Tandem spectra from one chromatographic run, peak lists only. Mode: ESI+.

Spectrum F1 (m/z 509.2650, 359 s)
106.0721 0.109,
107.0500 0.142,
137.1277 0.122,
153.1114 0.117,
161.0962 0.127,
197.0770 0.117,
224.9889 0.135,
260.8973 0.130,
272.1621 0.125,
292.1685 0.107,
306.8582 0.115,
319.1183 0.120,
339.2112 0.109,
349.2402 0.107,
356.1401 0.115,
384.1221 0.109,
411.1338 0.102,
509.2713 1.000

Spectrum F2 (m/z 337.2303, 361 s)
97.0601 0.511,
119.0860 0.542,
127.0385 0.830,
129.0522 1.000,
131.0551 0.617,
136.9296 0.521,
159.1167 0.521,
172.0687 0.680,
179.1447 0.925,
201.0448 0.553,
202.9995 0.553,
208.1388 0.511,
229.1185 0.564,
236.1704 0.553,
239.1589 0.532,
251.1275 0.553,
277.9186 0.532,
299.9110 0.649

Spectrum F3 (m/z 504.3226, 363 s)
113.0989 0.575,
114.0566 0.483,
119.0831 0.644,
150.1411 0.586,
195.0065 0.517,
199.1417 1.000,
215.1837 0.632,
233.1879 0.851,
235.0920 0.517,
239.0975 0.506,
272.8818 0.506,
278.2174 0.483,
297.9704 0.540,
376.6654 0.483,
399.4304 0.540,
440.3029 0.506,
450.1847 0.575,
502.4378 0.621

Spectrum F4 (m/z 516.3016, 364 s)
104.1059 0.707,
147.0502 0.272,
184.0738 1.000,
185.0804 0.223,
193.0796 0.266,
230.0443 0.245,
249.1086 0.245,
274.0962 0.277,
277.1129 0.255,
341.3369 0.234,
359.9702 0.299,
362.1865 0.245,
376.8042 0.234,
411.5011 0.261,
426.0163 0.326,
488.8787 0.272,
490.2307 0.228,
513.3417 0.435

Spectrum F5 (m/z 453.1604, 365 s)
135.0404 0.461,
138.0966 0.519,
158.0985 0.500,
169.0820 0.433,
184.0696 0.654,
218.0867 0.558,
219.1078 0.442,
232.9211 0.433,
236.0481 0.423,
246.2126 0.461,
259.0937 0.442,
278.1509 0.539,
297.2380 0.442,
302.1349 0.519,
310.1723 0.586,
378.3048 0.442,
436.3774 0.567,
453.1638 1.000

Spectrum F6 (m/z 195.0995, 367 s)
108.0884 0.402,
116.9581 0.428,
120.9500 0.295,
121.0292 0.866,
121.0638 0.188,
123.0737 0.330,
131.9201 0.357,
134.9456 0.286,
138.9630 1.000,
141.0215 0.339,
146.9995 0.268,
155.9691 0.054,
156.9646 0.839,
174.9500 0.384,
174.9973 0.312,
181.0786 0.303

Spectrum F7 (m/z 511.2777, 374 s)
131.0893 1.000,
156.0412 0.549,
161.1315 0.573,
183.1117 0.659,
227.0565 0.610,
244.1349 0.561,
253.1343 0.561,
281.2165 0.549,
317.2614 0.671,
326.1394 0.671,
331.1473 0.598,
339.2368 0.634,
341.2192 0.610,
370.1653 0.561,
372.2092 0.683,
380.1341 0.573,
383.1591 0.549,
391.9042 0.561

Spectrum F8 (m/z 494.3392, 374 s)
76.9983 0.567,
95.0879 0.522,
123.0445 0.978,
144.1062 0.500,
209.0155 0.522,
218.1396 0.589,
220.1106 0.545,
226.9785 0.500,
227.1375 0.500,
236.1483 0.822,
237.1542 1.000,
265.9625 0.511,
316.9779 0.633,
359.1701 0.578,
386.3253 0.567,
387.1707 0.511,
405.7357 0.578,
434.3715 0.600

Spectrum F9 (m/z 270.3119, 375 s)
88.9900 0.260,
98.9829 0.840,
110.9796 0.210,
115.8587 0.285,
130.9640 0.225,
134.0685 0.230,
141.1327 0.245,
156.1805 0.215,
158.1909 1.000,
160.8892 0.205,
165.9266 0.200,
172.9497 0.255,
182.0361 0.200,
185.1265 0.220,
211.0058 0.240,
221.2283 0.250,
238.9375 0.230,
270.3157 0.830

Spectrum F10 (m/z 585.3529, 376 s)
167.1080 0.242,
177.0279 0.269,
179.1466 0.500,
205.0779 0.242,
244.1278 0.291,
275.1914 0.253,
289.1385 0.242,
289.2129 0.269,
302.1938 0.247,
331.2600 0.374,
333.3243 0.352,
378.9633 0.341,
385.4575 0.264,
396.4248 0.258,
423.3120 1.000,
424.3143 0.879,
528.8157 0.247,
561.1272 0.253

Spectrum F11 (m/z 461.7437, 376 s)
139.1113 0.152,
165.0484 0.148,
213.0838 0.155,
249.1728 0.162,
256.0943 0.200,
259.0933 0.179,
270.1575 0.214,
277.1561 0.203,
280.1762 0.190,
289.1407 0.224,
293.0606 0.162,
300.1835 0.152,
331.8615 0.159,
335.0307 0.186,
341.6938 0.228,
376.8918 0.245,
397.2813 0.152,
460.1847 1.000

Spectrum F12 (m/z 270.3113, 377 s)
105.0673 0.193,
111.0852 0.266,
119.0836 0.180,
156.1743 0.234,
158.0191 0.234,
158.1902 1.000,
159.1920 0.242,
171.1147 0.180,
174.9843 0.197,
179.1396 0.164,
180.8806 0.184,
184.9181 0.242,
194.1571 0.221,
208.0041 0.168,
212.9242 0.205,
216.0987 0.164,
221.1248 0.164,
242.9632 0.184

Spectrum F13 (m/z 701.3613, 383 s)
99.9919 0.571,
261.1354 0.734,
273.0133 0.592,
273.1449 0.459,
273.1877 0.449,
287.2430 0.857,
289.2570 0.459,
293.2208 0.479,
309.1918 0.479,
325.1914 0.541,
364.2236 0.459,
365.1967 0.459,
379.2905 0.632,
381.0974 0.479,
401.0470 0.530,
420.2399 0.459,
437.1976 1.000,
518.7039 0.469

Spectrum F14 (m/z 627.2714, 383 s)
129.1053 0.260,
161.1215 0.250,
212.9858 0.425,
279.1179 0.377,
343.1634 0.260,
346.9937 0.255,
399.2510 1.000,
400.2594 0.250,
401.2546 0.349,
538.2498 0.373,
539.2654 0.335,
540.2692 0.354,
561.3003 0.316,
565.2791 0.255,
609.2695 0.887,
610.2686 0.302,
625.3909 0.439,
627.2806 0.486

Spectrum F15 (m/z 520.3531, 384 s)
109.0653 0.283,
118.0497 0.327,
143.1495 0.302,
166.0726 0.359,
184.0727 1.000,
199.1359 0.283,
236.1474 0.497,
256.3076 0.359,
263.1589 0.289,
286.9932 0.289,
328.1408 0.346,
343.2073 0.340,
404.4858 0.296,
407.7306 0.359,
431.2809 0.459,
432.3288 0.434,
434.9357 0.289,
502.3171 0.321

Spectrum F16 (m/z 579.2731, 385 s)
104.1052 0.263,
125.0644 0.316,
133.1045 0.292,
176.1497 0.281,
230.9918 0.251,
231.0839 0.287,
288.1914 0.251,
299.1497 0.263,
302.1382 0.251,
311.1730 0.263,
326.8838 0.287,
351.2104 0.263,
353.2659 1.000,
354.2686 0.327,
355.2654 0.327,
383.1824 0.263,
501.2157 0.292,
577.3344 0.398

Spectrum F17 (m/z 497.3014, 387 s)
125.0956 0.092,
184.0777 0.217,
185.0398 0.104,
185.9669 0.084,
189.0903 0.102,
236.1454 0.209,
240.2683 0.090,
251.1275 0.092,
289.1384 0.094,
311.1125 0.096,
355.2093 0.104,
355.9599 0.104,
365.0026 0.086,
394.1810 0.098,
434.2472 0.094,
478.3434 0.117,
495.2762 0.119,
497.3069 1.000

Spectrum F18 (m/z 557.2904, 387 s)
184.0737 0.849,
216.9302 0.360,
239.2356 0.878,
257.2443 0.460,
267.2039 0.338,
289.1363 0.439,
290.1851 0.338,
313.2762 1.000,
314.2839 0.503,
324.2838 0.360,
338.1417 0.381,
352.2296 0.540,
368.9832 0.396,
381.0739 0.338,
441.1301 0.396,
441.2388 0.338,
442.3139 0.410,
532.4973 0.381

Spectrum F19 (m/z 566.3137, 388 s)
146.9813 0.568,
177.0914 0.239,
184.0735 1.000,
242.2840 0.300,
242.9505 0.234,
284.8630 0.234,
287.1147 0.330,
289.1526 0.437,
302.1419 0.289,
379.1415 0.269,
383.2567 0.234,
477.7823 0.239,
507.2423 0.629,
508.2437 0.355,
546.2672 0.254,
563.3135 0.559,
563.3751 0.284,
564.3151 0.335

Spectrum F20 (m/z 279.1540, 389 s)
109.0653 0.459,
118.0283 0.426,
133.0060 0.402,
133.0680 0.590,
136.0439 0.402,
138.1038 0.394,
139.0761 0.369,
149.0247 1.000,
165.0996 0.369,
184.9912 0.434,
190.1374 0.434,
201.0619 0.443,
211.0469 0.410,
219.1463 0.377,
223.1242 0.410,
224.1242 0.771,
277.1769 0.443,
277.2610 0.664

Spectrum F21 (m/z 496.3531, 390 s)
118.0489 0.281,
138.8813 0.298,
139.0080 0.371,
155.8822 0.303,
184.0731 0.332,
186.9780 0.292,
206.0910 0.236,
225.0398 0.259,
236.1503 1.000,
242.2872 0.230,
249.1163 0.230,
263.1334 0.259,
283.1927 0.253,
289.1419 0.303,
293.1084 0.528,
316.1212 0.236,
400.2543 0.298,
400.2902 0.236

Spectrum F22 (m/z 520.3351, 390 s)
101.0155 0.169,
104.1065 0.486,
112.9995 0.320,
135.1126 0.211,
144.1013 0.313,
153.0524 0.169,
184.0732 0.768,
236.1508 1.000,
258.1137 0.197,
334.0916 0.218,
345.1943 0.183,
348.1874 0.180,
350.9908 0.190,
395.4864 0.197,
409.2033 0.180,
421.2483 0.172,
451.4864 0.187,
503.2770 0.180

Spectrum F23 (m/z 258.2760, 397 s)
67.0211 0.327,
75.0892 0.296,
111.0446 0.309,
115.0504 0.265,
118.9208 0.315,
124.0073 0.259,
125.0979 0.247,
128.0615 0.469,
133.0381 0.241,
135.0798 0.284,
136.9321 0.265,
170.0963 0.333,
171.1034 1.000,
172.1094 0.494,
173.1095 0.253,
184.1123 0.556,
197.9583 0.296,
256.2057 0.827

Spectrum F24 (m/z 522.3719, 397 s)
144.1001 0.139,
145.0515 0.136,
177.1287 0.153,
177.9800 0.159,
184.0746 0.159,
236.1488 0.480,
237.1574 0.286,
242.2868 0.283,
245.1272 0.145,
256.1390 0.136,
267.1589 0.139,
295.1782 0.156,
350.9760 0.139,
388.9355 0.145,
417.3034 0.153,
459.3356 0.139,
504.3704 0.142,
522.3784 1.000

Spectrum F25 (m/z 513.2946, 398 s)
98.9874 0.695,
120.0805 0.881,
123.0374 0.898,
222.9606 0.830,
224.9025 0.746,
231.0237 0.813,
275.0628 0.746,
280.1298 1.000,
284.1582 0.813,
285.2127 0.780,
301.2502 0.813,
342.2939 0.746,
344.1118 0.864,
361.2144 0.864,
407.1808 0.966,
465.2208 0.848,
511.2946 0.780,
511.3348 0.712

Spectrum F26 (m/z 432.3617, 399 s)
120.0455 0.672,
121.0639 0.797,
195.1900 0.688,
197.0463 0.750,
212.1581 0.656,
218.1662 0.672,
229.0765 0.844,
237.1074 0.703,
242.9630 0.672,
251.9231 0.781,
305.1037 0.766,
317.0809 0.672,
323.0951 0.797,
327.2044 0.688,
371.3306 0.735,
388.3781 0.672,
389.2022 0.719,
429.2928 1.000

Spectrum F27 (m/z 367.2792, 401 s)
99.0407 0.414,
108.9550 0.406,
119.0844 0.838,
131.0027 0.450,
135.1173 0.514,
146.0694 0.423,
164.1112 0.595,
179.1473 1.000,
180.0409 0.423,
182.0950 0.441,
193.8851 0.441,
200.0751 0.441,
208.0986 0.441,
225.1262 0.423,
266.1345 0.423,
272.8816 0.423,
299.1772 0.423,
365.1849 0.414

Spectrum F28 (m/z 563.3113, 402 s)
143.0019 0.105,
237.0275 0.133,
261.9109 0.140,
263.1331 0.145,
266.3293 0.108,
278.1741 0.115,
292.1616 0.168,
293.0059 0.148,
307.1371 0.110,
349.1880 0.120,
363.2895 0.135,
378.1614 0.110,
408.2653 0.110,
508.7520 0.115,
530.5102 0.123,
537.0121 0.123,
541.2730 0.120,
563.3123 1.000

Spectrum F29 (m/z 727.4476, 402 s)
191.2090 0.717,
307.1615 0.887,
321.1623 0.717,
377.2273 0.811,
410.9601 0.962,
433.3060 0.830,
434.2594 0.755,
434.2968 0.811,
458.7167 0.736,
493.2715 0.698,
566.8982 0.698,
633.2532 0.793,
663.2507 0.736,
667.2476 0.943,
675.2888 1.000,
685.6778 0.698,
690.0731 0.736,
709.2515 0.849

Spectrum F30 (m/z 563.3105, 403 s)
126.0903 0.461,
135.0518 0.500,
178.1151 0.481,
234.9178 0.442,
245.0613 0.452,
309.1668 0.509,
334.3493 0.500,
359.1962 0.471,
360.1701 0.663,
440.3441 0.471,
449.7956 0.558,
484.2860 0.490,
501.3317 0.509,
503.4325 0.529,
515.7925 0.442,
530.8721 0.538,
561.2995 0.644,
561.3560 1.000

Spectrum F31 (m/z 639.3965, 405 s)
206.9716 0.130,
249.0845 0.133,
257.1046 0.133,
257.1461 0.139,
319.2567 0.145,
344.2145 0.139,
351.2438 0.160,
356.2600 0.133,
407.1679 0.133,
421.2027 0.133,
434.9978 0.169,
533.6318 0.148,
555.2158 0.148,
595.2507 0.142,
596.2430 0.219,
613.2640 0.145,
613.2985 0.177,
639.4061 1.000

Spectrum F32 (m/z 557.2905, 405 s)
104.1059 0.318,
109.0983 0.394,
117.0786 0.341,
169.1776 0.288,
173.1302 0.288,
179.1765 0.288,
239.2379 0.771,
257.2536 0.559,
277.1524 0.306,
278.2104 0.353,
293.1829 0.329,
313.2731 1.000,
344.1074 0.359,
395.3947 0.306,
397.8725 0.294,
531.3124 0.300,
555.2783 0.300,
555.4019 0.294

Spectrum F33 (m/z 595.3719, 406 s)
133.1206 0.155,
180.0916 0.132,
186.9941 0.140,
190.0740 0.138,
217.1588 0.126,
256.2982 0.218,
283.1019 0.138,
300.9865 0.132,
313.2645 0.140,
322.1867 0.155,
368.1232 0.138,
375.3258 0.143,
392.3257 0.132,
422.8015 0.135,
507.1550 0.135,
535.2815 0.126,
593.8674 0.129,
595.3802 1.000

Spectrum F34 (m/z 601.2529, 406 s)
121.1013 0.779,
129.0690 0.847,
147.0789 1.000,
249.1663 0.779,
251.1747 0.847,
262.2524 0.831,
289.0976 0.915,
289.1585 0.797,
297.1667 0.983,
305.1729 0.831,
330.2063 0.763,
331.2632 1.000,
357.1548 0.831,
392.3257 0.763,
407.9436 0.763,
421.7299 0.763,
521.2358 0.797,
555.2301 0.864

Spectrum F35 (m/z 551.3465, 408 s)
150.0531 0.073,
156.1032 0.076,
162.1359 0.068,
233.0667 0.079,
240.1107 0.091,
279.1540 0.091,
279.2006 0.093,
286.3090 0.073,
293.0534 0.083,
322.2723 0.085,
335.1942 0.085,
362.1975 0.083,
378.2502 0.070,
447.6749 0.073,
463.2247 0.073,
527.7994 0.080,
548.3992 0.142,
551.3535 1.000

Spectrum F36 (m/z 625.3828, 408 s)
73.1035 0.428,
99.0486 0.298,
187.1138 0.274,
197.1438 0.286,
251.0768 0.327,
288.9215 0.274,
292.1988 0.292,
312.1064 0.303,
343.0338 0.298,
343.1870 0.303,
363.9002 0.280,
421.2190 0.327,
439.8555 0.303,
483.3141 0.292,
507.0517 0.298,
580.5846 0.310,
623.2748 0.435,
625.3900 1.000

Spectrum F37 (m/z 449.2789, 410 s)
117.0679 0.364,
168.1026 0.349,
179.1459 0.364,
181.0893 0.481,
221.1572 0.426,
263.2559 0.349,
301.1221 0.395,
305.2148 0.349,
331.2272 0.372,
337.0336 0.364,
367.1389 0.450,
373.2813 0.395,
385.1761 0.380,
401.1744 0.388,
427.2168 0.419,
433.2026 0.395,
446.3925 0.419,
447.2859 1.000

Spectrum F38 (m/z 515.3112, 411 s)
112.0746 0.158,
123.1266 0.162,
128.9447 0.155,
129.0102 0.208,
155.0136 0.185,
156.9650 0.302,
181.0866 0.170,
185.1183 0.170,
187.1548 0.155,
229.0101 0.155,
249.0043 0.177,
274.9471 0.215,
275.1385 0.185,
369.2355 0.177,
446.1817 0.189,
485.1958 0.189,
485.2374 0.189,
515.3173 1.000

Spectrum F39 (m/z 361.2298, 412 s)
100.9954 0.456,
114.0916 0.667,
119.0900 0.556,
120.0607 0.500,
139.0337 0.478,
141.0711 0.511,
147.1129 0.489,
157.0971 0.489,
169.1001 0.511,
173.1277 0.456,
181.0732 0.467,
241.1205 0.478,
243.0994 0.533,
249.0439 0.589,
255.1618 0.467,
303.1944 0.456,
330.1884 0.567,
361.2329 1.000

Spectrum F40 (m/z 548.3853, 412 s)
115.0780 0.490,
131.0665 0.422,
140.1413 0.431,
184.0744 0.765,
209.0817 0.480,
221.0832 0.451,
231.1293 0.422,
264.9216 0.441,
277.2123 0.510,
287.1147 0.559,
289.0639 0.441,
305.2078 0.520,
317.2083 0.618,
382.3298 0.431,
475.0540 0.539,
513.2558 0.422,
538.3552 0.480,
548.3923 1.000

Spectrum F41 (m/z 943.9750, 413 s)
267.2201 0.183,
308.2054 0.251,
323.1341 0.177,
453.1750 0.229,
495.2450 0.194,
498.2304 0.211,
542.2181 0.189,
577.1708 0.269,
686.4390 0.217,
736.7471 0.189,
739.3425 0.303,
741.4166 0.206,
761.5490 0.217,
802.6115 0.189,
822.3766 0.223,
860.5191 0.206,
939.4222 0.189,
943.9848 1.000

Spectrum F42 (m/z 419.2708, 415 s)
107.0872 0.107,
123.0406 0.103,
125.0378 0.101,
125.0934 0.096,
135.0451 0.103,
146.9831 0.074,
157.0972 0.080,
171.1015 0.076,
187.1440 0.074,
191.0798 0.096,
193.0824 0.087,
221.0614 0.085,
308.2405 0.081,
331.2237 0.103,
339.9962 0.087,
390.1726 0.081,
417.2629 0.107,
419.2770 1.000

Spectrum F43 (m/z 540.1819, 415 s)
182.8264 0.479,
201.0985 0.345,
229.0018 0.352,
265.1777 0.387,
287.2396 0.338,
395.4809 0.373,
420.1464 1.000,
420.9979 0.394,
423.1457 0.387,
442.4563 0.359,
444.2096 0.345,
446.1922 0.416,
480.1678 0.803,
482.1665 0.641,
483.1682 0.507,
508.2407 0.359,
521.0364 0.345,
540.1894 0.387

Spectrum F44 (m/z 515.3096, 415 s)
129.0103 1.000,
147.0381 0.437,
149.0967 0.402,
203.0481 0.491,
344.1928 0.429,
347.1879 0.553,
354.8606 0.437,
355.2731 0.402,
361.8988 0.402,
363.1759 0.402,
379.2152 0.455,
419.1756 0.437,
420.9337 0.429,
434.2722 0.411,
439.2344 0.420,
454.1682 0.473,
483.1927 0.598,
483.3410 0.509

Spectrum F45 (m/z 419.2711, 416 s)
111.0468 0.074,
151.0890 0.066,
171.0704 0.074,
188.1475 0.072,
219.0786 0.072,
221.0539 0.066,
299.8976 0.077,
309.1920 0.086,
312.8600 0.080,
327.7232 0.094,
333.1829 0.074,
343.0309 0.092,
387.4611 0.071,
391.2076 0.069,
392.2239 0.083,
405.1632 0.114,
417.3076 0.071,
419.2765 1.000

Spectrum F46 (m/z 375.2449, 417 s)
121.1121 0.931,
123.0782 0.965,
127.0422 0.707,
135.1215 0.672,
136.9880 0.758,
175.1423 0.914,
176.9989 0.724,
187.0761 1.000,
195.1290 0.827,
204.0703 0.965,
273.1615 0.724,
310.2919 0.827,
312.1528 0.982,
316.0648 0.741,
342.8466 0.776,
350.2829 0.810,
369.1097 0.776,
373.2211 0.758

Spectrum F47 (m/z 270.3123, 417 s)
99.0433 1.000,
100.9935 0.733,
105.0722 0.533,
109.0486 0.545,
113.0629 0.667,
119.0771 0.533,
121.0464 0.722,
131.0848 0.578,
134.9388 0.489,
175.0238 0.489,
175.0448 0.522,
186.9699 0.500,
190.9973 0.578,
196.1143 0.478,
198.1207 0.600,
209.9375 0.556,
225.0070 0.533,
266.8821 0.511

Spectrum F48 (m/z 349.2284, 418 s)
105.0742 0.469,
111.0845 0.351,
119.0836 0.406,
121.0683 0.369,
123.0826 0.432,
129.0126 0.423,
139.0714 0.396,
150.0875 0.369,
170.9637 0.577,
179.1444 1.000,
187.0406 0.360,
209.0877 0.406,
217.0975 0.487,
248.8776 0.378,
287.1318 0.522,
295.0436 0.396,
303.1893 0.450,
314.2415 0.496

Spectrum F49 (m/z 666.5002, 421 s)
109.1027 0.326,
119.0880 0.347,
121.1033 0.354,
184.0801 0.422,
237.1075 0.374,
270.1417 0.401,
270.3143 1.000,
271.3201 0.796,
279.1313 0.320,
291.2253 0.306,
349.2257 0.306,
353.1532 0.374,
370.2807 0.306,
403.9582 0.299,
407.2571 0.306,
410.1703 0.313,
420.1830 0.320,
480.3094 0.381

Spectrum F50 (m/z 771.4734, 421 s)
117.0120 0.494,
133.0840 0.590,
291.2374 0.554,
292.2368 0.470,
357.2043 0.542,
375.2542 0.759,
375.2994 0.542,
376.2580 0.602,
387.2142 0.482,
419.1808 1.000,
419.2492 0.735,
432.2135 0.482,
432.8924 0.638,
453.3408 0.602,
531.3318 0.506,
615.3222 0.578,
675.4346 0.518,
701.4767 0.759

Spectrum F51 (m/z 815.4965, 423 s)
107.9725 1.000,
136.0716 0.609,
199.0939 0.640,
207.2068 0.640,
236.1827 0.766,
268.1288 0.609,
286.3027 0.625,
361.2630 0.609,
387.1396 0.719,
399.2474 0.609,
420.2072 0.609,
420.2847 0.625,
434.8074 0.625,
461.2997 0.703,
497.2937 0.656,
507.2989 0.656,
515.2103 0.656,
768.7892 0.656

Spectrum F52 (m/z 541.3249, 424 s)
119.9512 0.452,
163.0727 0.387,
193.0880 0.548,
261.1593 0.379,
263.1231 0.782,
270.3117 0.782,
273.1482 0.403,
275.0825 0.379,
277.1561 0.403,
310.9173 0.436,
330.9738 0.508,
356.9896 0.379,
358.1676 0.444,
393.7742 0.444,
442.9798 0.427,
479.3456 0.427,
496.8411 0.419,
541.3287 1.000

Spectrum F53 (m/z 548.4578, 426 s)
123.0803 0.038,
148.8683 0.040,
170.1396 0.050,
172.0844 0.042,
186.8201 0.039,
196.0724 0.041,
236.1489 0.062,
248.2186 0.041,
268.2167 0.040,
270.3156 1.000,
271.3162 0.144,
272.2607 0.044,
272.3126 0.070,
279.1277 0.047,
291.2279 0.045,
317.2545 0.038,
365.1760 0.039,
487.3794 0.040

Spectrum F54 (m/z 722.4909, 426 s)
93.9868 0.402,
133.0834 1.000,
145.0921 0.384,
163.2074 0.455,
175.1000 0.411,
177.1079 0.706,
270.3113 0.679,
289.1824 0.420,
323.1487 0.455,
329.2091 0.393,
375.2682 0.473,
391.2466 0.375,
409.0340 0.375,
435.2889 0.402,
459.5571 0.428,
500.4499 0.455,
620.1596 0.384,
719.4507 0.455

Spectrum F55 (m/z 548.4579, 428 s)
89.0576 0.151,
123.0339 0.139,
133.0931 0.156,
163.1184 0.134,
196.1115 0.142,
205.0864 0.136,
225.1174 0.148,
236.1515 0.185,
243.1244 0.139,
247.2224 0.142,
269.1435 0.136,
270.1466 0.151,
270.3140 1.000,
271.3172 0.295,
291.2336 0.193,
331.1802 0.153,
401.2633 0.170,
534.2257 0.139

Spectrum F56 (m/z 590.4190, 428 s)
89.0633 0.425,
133.0872 0.547,
165.0932 0.887,
177.1126 1.000,
237.1166 0.462,
270.3178 0.745,
289.1825 0.472,
291.2318 0.698,
292.2271 0.651,
293.1662 0.642,
307.1164 0.425,
309.1707 0.688,
350.1895 0.425,
383.2840 0.472,
405.2430 0.443,
427.2868 0.462,
476.1959 0.443,
505.2881 0.453

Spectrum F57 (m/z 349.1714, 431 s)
107.0879 0.504,
118.1147 0.438,
119.0922 0.430,
123.0803 0.438,
133.1069 0.314,
137.0089 0.314,
149.0943 0.380,
152.0886 0.380,
179.1435 1.000,
189.1259 0.355,
194.1178 0.355,
211.0318 0.355,
232.0805 0.314,
235.0737 0.421,
249.1413 0.438,
291.1284 0.380,
325.1518 0.388,
334.3352 0.331

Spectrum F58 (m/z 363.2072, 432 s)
107.0892 0.978,
123.0184 0.544,
124.9554 0.511,
133.0885 0.467,
135.0473 0.500,
155.1028 0.633,
158.1066 0.556,
158.9611 1.000,
174.0639 0.500,
175.0816 0.611,
184.0421 0.522,
187.0949 0.478,
203.0449 0.578,
216.9478 0.467,
240.1357 0.511,
288.0158 0.700,
321.1802 0.622,
363.2023 0.511

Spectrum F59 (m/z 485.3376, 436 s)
133.0633 0.472,
147.0840 0.549,
153.1632 0.483,
156.1383 0.659,
184.0989 0.780,
191.0716 0.681,
205.0836 0.527,
209.1164 0.637,
252.1190 0.561,
313.1556 0.539,
316.1424 0.626,
325.1375 0.494,
372.1710 0.571,
383.1555 0.637,
395.3125 0.736,
413.7735 0.593,
419.3296 0.637,
485.3384 1.000

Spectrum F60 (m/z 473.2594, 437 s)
109.1038 0.357,
113.0007 1.000,
143.0876 0.303,
147.1185 0.260,
149.1331 0.249,
161.0961 0.276,
169.0239 0.249,
213.1621 0.254,
219.2049 0.243,
225.1082 0.313,
233.9884 0.368,
269.2237 0.368,
270.2282 0.292,
285.2022 0.260,
322.0510 0.260,
341.1786 0.243,
365.1544 0.324,
471.3078 0.351

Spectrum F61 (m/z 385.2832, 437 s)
110.0693 0.678,
133.0655 0.563,
134.0960 0.529,
137.0927 0.494,
144.1012 0.598,
147.0887 0.483,
158.1140 0.609,
170.9817 0.540,
193.0850 0.494,
212.1260 0.529,
220.1076 0.563,
255.1268 0.506,
268.2915 0.655,
276.1327 1.000,
298.3069 0.494,
312.2977 0.598,
319.1288 0.586,
352.2892 0.575

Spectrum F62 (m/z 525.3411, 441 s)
107.0850 0.518,
117.0894 0.506,
132.1076 0.600,
186.1270 0.624,
289.1124 0.576,
319.2498 1.000,
321.1124 0.564,
329.2126 0.518,
342.3120 0.541,
415.2441 0.800,
423.2806 0.706,
478.3348 0.506,
509.4347 0.647,
522.3313 0.894,
522.3460 0.541,
522.4041 0.506,
522.5986 0.564,
523.3014 0.659

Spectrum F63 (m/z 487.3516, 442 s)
119.0881 0.308,
149.0918 0.227,
179.0648 0.260,
179.1384 0.281,
185.1426 0.249,
191.1457 0.249,
193.0878 0.249,
237.1348 0.308,
249.1066 0.265,
262.9556 0.303,
298.3619 0.362,
303.1131 0.260,
312.3036 0.341,
323.6962 0.260,
367.2074 0.254,
377.2563 0.238,
485.3398 0.643,
487.3574 1.000

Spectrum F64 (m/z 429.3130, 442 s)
95.0859 0.136,
109.1067 0.225,
111.0466 0.166,
135.0450 0.129,
158.9585 0.176,
191.0686 0.132,
197.0993 0.195,
199.0236 0.142,
217.0972 0.172,
243.0249 0.156,
260.1744 0.136,
277.0930 0.146,
294.8758 0.129,
319.1502 0.136,
322.8659 0.139,
324.3625 0.139,
410.4277 0.139,
429.3188 1.000

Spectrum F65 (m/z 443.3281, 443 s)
99.1299 0.191,
121.1010 0.184,
139.0055 0.176,
156.0735 0.191,
165.0892 0.207,
171.0962 0.180,
172.1078 0.180,
212.1405 0.215,
217.0708 0.184,
238.1995 0.184,
243.1583 0.172,
251.1558 0.211,
254.1041 0.230,
273.1479 0.176,
344.8760 0.184,
359.2794 0.176,
423.2273 0.188,
443.3323 1.000

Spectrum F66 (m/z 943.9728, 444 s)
122.0338 0.632,
226.9577 0.719,
280.1497 0.772,
349.1655 0.597,
350.1710 0.597,
355.2207 0.579,
420.2522 0.614,
473.0178 0.597,
547.3333 0.579,
623.4007 0.562,
640.4263 0.597,
658.4521 0.772,
685.5042 0.667,
686.2884 1.000,
712.7974 0.614,
788.2983 0.562,
825.6626 0.702,
899.3479 0.684

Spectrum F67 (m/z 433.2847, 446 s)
177.1313 0.678,
193.0880 1.000,
204.1811 0.966,
247.0786 0.678,
259.0490 0.763,
287.1351 0.695,
311.2884 0.695,
315.1664 0.729,
317.0880 0.695,
335.1473 0.797,
341.3408 0.881,
344.1818 0.780,
357.8702 0.780,
367.1848 0.746,
373.3162 0.780,
392.1961 0.746,
431.2663 0.695,
431.4110 0.729

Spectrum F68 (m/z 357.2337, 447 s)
109.1026 0.247,
121.1120 0.266,
125.0266 0.260,
133.1024 0.279,
157.1047 0.247,
191.1073 0.286,
218.8959 0.253,
225.0756 0.325,
225.1264 0.260,
243.9724 0.318,
253.0363 0.260,
264.9962 0.292,
274.0865 0.253,
312.1983 0.253,
315.1700 0.273,
327.1648 0.266,
340.2605 0.266,
355.2742 1.000

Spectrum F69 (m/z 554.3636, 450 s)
186.1164 0.513,
227.0898 0.420,
229.1218 0.479,
243.1184 0.386,
243.1507 0.487,
251.0963 0.681,
269.1206 0.428,
309.1535 0.420,
355.2021 0.496,
362.2766 0.605,
390.2595 0.403,
459.1779 0.420,
507.4966 0.395,
528.9998 0.386,
551.2443 0.412,
551.3571 0.790,
552.3796 0.454,
554.3668 1.000

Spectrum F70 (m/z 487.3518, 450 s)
135.1146 0.227,
184.8478 0.222,
196.1116 0.202,
225.1504 0.207,
261.1967 0.237,
267.0611 0.217,
294.1761 0.212,
309.2179 0.288,
319.1934 0.268,
352.8915 0.232,
391.2115 0.227,
401.1709 0.212,
403.3105 0.354,
422.8677 0.258,
433.1948 0.242,
441.2226 0.237,
485.3011 0.288,
487.3582 1.000

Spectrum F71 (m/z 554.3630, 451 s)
121.1055 0.675,
175.1396 0.650,
269.1036 1.000,
279.2144 0.725,
330.0874 0.613,
336.6649 0.750,
348.1701 0.625,
369.0446 0.650,
370.8400 0.588,
464.8633 0.575,
512.3053 0.588,
515.3867 0.563,
525.1745 0.575,
528.5048 0.563,
528.9762 0.650,
551.8827 0.762,
552.3586 0.787,
552.3900 0.825

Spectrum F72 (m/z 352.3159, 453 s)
95.0890 0.485,
119.0880 0.909,
128.1478 0.545,
134.1031 0.525,
136.0578 0.565,
136.1135 0.909,
137.0276 0.495,
149.1405 0.505,
151.0767 0.505,
153.0918 0.505,
162.1362 0.556,
164.1037 0.475,
166.1318 0.657,
194.0905 0.616,
201.0224 0.505,
203.0564 1.000,
251.0615 0.475,
321.2054 0.515

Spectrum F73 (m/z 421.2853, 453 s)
123.0804 0.438,
123.9851 0.571,
136.0787 0.420,
147.0430 0.491,
165.0921 0.428,
167.0232 0.509,
188.1010 0.447,
194.0988 0.473,
250.1436 0.741,
294.1554 0.438,
302.1248 0.625,
317.1270 0.473,
354.2798 0.455,
355.2143 0.688,
361.1660 0.482,
365.2462 0.527,
403.2739 1.000,
419.2775 0.777

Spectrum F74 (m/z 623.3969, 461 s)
137.1112 0.075,
151.1523 0.066,
161.1365 0.066,
222.1823 0.059,
273.1489 0.061,
295.1645 0.068,
301.3602 0.086,
312.1719 0.108,
339.1852 0.061,
348.1967 0.066,
420.1862 0.067,
448.2352 0.062,
549.3265 0.091,
550.4332 0.075,
605.2220 0.078,
605.3939 0.194,
621.4209 0.163,
623.4015 1.000

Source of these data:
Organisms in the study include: Acropora, Porites
Acquired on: maXis
Preparation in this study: Tissue discs extracted in 70% methanol/30% water; Bruker maXis qTOF, water-acetonitrile gradient with 0.1% formic acid, 0.5 ml/min, positive mode data-dependent MS/MS.
Method: maXis qTOF positive mode
Setting: Malden island
Extract: 70% methanol
Transect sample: D
Material: coral or algae tissue disc
Study: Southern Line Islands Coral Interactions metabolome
